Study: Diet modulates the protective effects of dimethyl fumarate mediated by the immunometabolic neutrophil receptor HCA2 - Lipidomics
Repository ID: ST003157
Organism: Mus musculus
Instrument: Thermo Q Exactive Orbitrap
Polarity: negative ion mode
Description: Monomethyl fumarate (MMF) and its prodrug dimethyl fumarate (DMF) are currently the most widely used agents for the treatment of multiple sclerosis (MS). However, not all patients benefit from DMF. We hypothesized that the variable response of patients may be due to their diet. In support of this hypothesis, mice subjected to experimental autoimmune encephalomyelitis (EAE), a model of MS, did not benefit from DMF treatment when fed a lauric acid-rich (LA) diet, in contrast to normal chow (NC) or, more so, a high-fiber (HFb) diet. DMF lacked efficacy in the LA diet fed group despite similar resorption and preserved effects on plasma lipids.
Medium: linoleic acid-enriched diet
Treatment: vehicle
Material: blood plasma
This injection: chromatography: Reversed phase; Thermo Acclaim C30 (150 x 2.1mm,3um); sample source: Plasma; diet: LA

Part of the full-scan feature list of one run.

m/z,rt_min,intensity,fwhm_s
610.446,6.73,8.0e4,15
550.425,6.73,7.3e4,15
602.914,6.73,5.5e4,52
922.562,6.77,1.7e5,10
503.409,6.77,1.4e5,61
712.494,6.77,1.4e5,37
834.516,6.77,4.3e4,20
578.869,6.77,3.5e4,31
730.509,6.80,4.6e5,12
830.499,6.80,3.2e5,12
687.470,6.80,2.5e5,15
621.438,6.85,8.6e5,10
772.514,6.85,6.2e5,37
967.523,6.85,1.8e5,12
798.497,6.85,7.4e4,9
991.484,6.88,9.5e5,11
1059.472,6.88,6.5e5,11
1462.057,6.88,6.2e5,11
1530.044,6.88,6.0e5,11
1127.460,6.88,4.2e5,8
762.508,6.88,3.8e5,14
890.518,6.88,3.7e5,11
481.426,6.88,3.6e5,35
763.562,6.88,2.7e5,28
1195.446,6.88,2.5e5,8
660.462,6.88,2.3e5,14
958.504,6.88,1.8e5,11
899.535,6.88,1.7e5,8
1008.469,6.88,1.7e5,20
692.451,6.88,1.4e5,11
1026.492,6.88,1.1e5,11
790.566,6.88,1.1e5,10
831.547,6.88,9.9e4,10
522.393,6.88,9.7e4,11
732.527,6.94,9.0e5,14
604.461,6.94,4.9e5,14
719.469,6.94,2.0e5,11
940.481,6.94,1.2e5,28
1516.836,6.98,7.7e5,12
1397.031,6.98,6.5e5,12
1465.017,6.98,5.6e5,12
1289.756,6.98,4.8e5,12
900.527,6.98,4.4e5,12
1442.046,6.98,4.3e5,15
818.555,6.98,4.3e5,15
994.447,6.98,4.0e5,17
816.540,6.98,3.9e5,20
848.602,6.98,3.5e5,16
1534.011,6.98,3.1e5,12
526.447,6.98,2.9e5,12
1130.422,6.98,2.1e5,17
858.473,7.03,1.1e6,18
915.599,7.03,7.9e5,15
1399.994,7.03,7.8e5,9
926.459,7.03,6.7e5,18
1467.981,7.03,5.9e5,9
1535.968,7.03,4.3e5,9
1371.280,7.03,4.2e5,9
736.517,7.03,3.9e5,20
712.468,7.03,3.1e5,12
1062.435,7.03,2.5e5,15
924.475,7.03,2.4e5,26
1189.757,7.03,2.2e5,12
780.517,7.03,1.9e5,12
482.430,7.03,1.5e5,30
1506.752,7.07,5.2e5,12
750.549,7.07,4.1e5,9
768.481,7.07,3.9e5,12
792.538,7.07,3.5e5,24
689.524,7.07,3.0e5,15
916.532,7.07,1.9e5,48
782.533,7.07,8.7e4,25
882.527,7.13,6.3e5,12
1423.047,7.13,6.0e5,12
949.512,7.13,5.9e5,18
1426.008,7.13,4.9e5,12
1354.781,7.13,4.6e5,12
1491.034,7.13,4.4e5,12
1450.066,7.13,4.0e5,12
1517.048,7.13,4.0e5,12
1585.039,7.13,3.1e5,15
712.536,7.13,2.6e5,15
759.566,7.13,1.9e5,12
762.534,7.13,1.9e5,20
1694.997,7.13,1.8e5,12
735.521,7.13,1.7e5,17
884.488,7.18,6.6e5,15
952.475,7.18,4.1e5,17
1017.499,7.18,3.5e5,15
1085.487,7.18,2.7e5,15
1493.999,7.18,2.5e5,18
1453.029,7.18,2.1e5,9
918.545,7.18,2.1e5,18
1520.015,7.18,1.6e5,11
645.510,7.23,1.1e6,11
1167.700,7.23,1.0e6,11
1474.824,7.23,6.9e5,11
1151.705,7.23,6.6e5,11
794.498,7.23,4.9e5,11
1020.462,7.23,2.8e5,17
1570.024,7.23,2.6e5,11
1638.013,7.23,2.5e5,11
1568.071,7.23,2.2e5,8
845.572,7.23,2.0e5,42
1235.685,7.23,1.8e5,11
1088.450,7.23,1.6e5,14
1706.006,7.23,1.4e5,17
934.504,7.28,1.0e6,11
1002.491,7.28,6.1e5,14
1127.705,7.28,4.7e5,11
1070.478,7.28,4.1e5,11
1287.742,7.28,3.7e5,11
1081.699,7.28,3.6e5,11
744.481,7.28,3.4e5,14
1552.056,7.28,2.5e5,14
819.516,7.28,2.3e5,21
812.544,7.28,2.0e5,14
1688.034,7.28,1.5e5,11
325.184,7.28,7.1e4,33
634.445,7.32,6.2e5,15
760.491,7.32,3.8e5,14
719.486,7.32,2.4e5,20
1396.792,7.32,1.4e5,20
873.671,7.32,1.4e5,21
592.434,7.36,1.1e6,14
942.546,7.36,8.1e5,17
1010.534,7.36,4.2e5,14
960.518,7.36,4.1e5,14
1078.522,7.36,3.4e5,12
815.545,7.36,3.3e5,14
771.566,7.36,2.6e5,18
1732.028,7.36,8.5e4,18
660.461,7.42,7.3e5,16
892.531,7.42,7.3e5,18
1554.073,7.42,6.0e5,16
1604.089,7.42,4.8e5,16
1672.077,7.42,3.7e5,9
1690.049,7.42,3.3e5,19
827.555,7.42,3.0e5,19
1528.057,7.42,2.7e5,14
1740.064,7.42,2.4e5,13
1596.046,7.42,2.0e5,17
1758.037,7.42,1.9e5,16
1664.034,7.42,1.7e5,14
1547.036,7.42,1.7e5,16
1475.077,7.42,1.5e5,12
1478.039,7.42,1.3e5,20
869.573,7.42,1.2e5,22
1614.021,7.42,9.8e4,15
818.555,7.47,1.2e6,18
721.550,7.47,1.0e6,13
1708.018,7.47,9.2e5,13
788.545,7.47,8.2e5,13
831.502,7.47,7.8e5,21
1776.009,7.47,6.0e5,13
661.528,7.47,5.0e5,13
1114.465,7.47,3.7e5,19
361.163,7.47,3.5e5,95
1622.058,7.47,3.5e5,16
870.586,7.47,2.9e5,16
1611.045,7.47,2.8e5,22
791.518,7.47,2.8e5,16
1844.994,7.47,2.5e5,13
766.497,7.47,2.4e5,13
900.474,7.47,2.3e5,16
715.456,7.47,2.0e5,16
968.461,7.47,1.7e5,16
927.537,7.47,1.7e5,24
1182.452,7.47,1.6e5,13
1022.518,7.47,1.5e5,13
954.530,7.47,1.5e5,16
976.508,7.47,1.4e5,28
770.498,7.47,1.3e5,22
558.460,7.47,9.5e4,53
927.492,7.47,7.2e4,22
901.544,7.52,1.0e6,13
1046.478,7.52,7.6e5,16
820.515,7.52,2.8e5,16
743.553,7.52,2.3e5,16
1141.510,7.52,2.1e5,13
697.544,7.52,1.8e5,12
1647.073,7.52,7.4e4,31
1530.072,7.58,7.0e5,16
526.484,7.58,6.5e5,13
572.489,7.58,6.4e5,12
1598.059,7.58,6.4e5,19
1372.792,7.58,5.3e5,12
1666.048,7.58,4.4e5,22
1734.040,7.58,3.0e5,13
1463.080,7.58,2.8e5,13
405.189,7.58,2.1e5,63
1803.031,7.58,2.1e5,22
868.570,7.58,1.4e5,76
339.199,7.58,5.0e4,30
1271.746,7.63,1.2e6,13
936.519,7.63,1.1e6,19
1004.506,7.63,6.7e5,12
632.492,7.63,5.7e5,13
700.537,7.63,5.2e5,12
1556.084,7.63,5.0e5,22
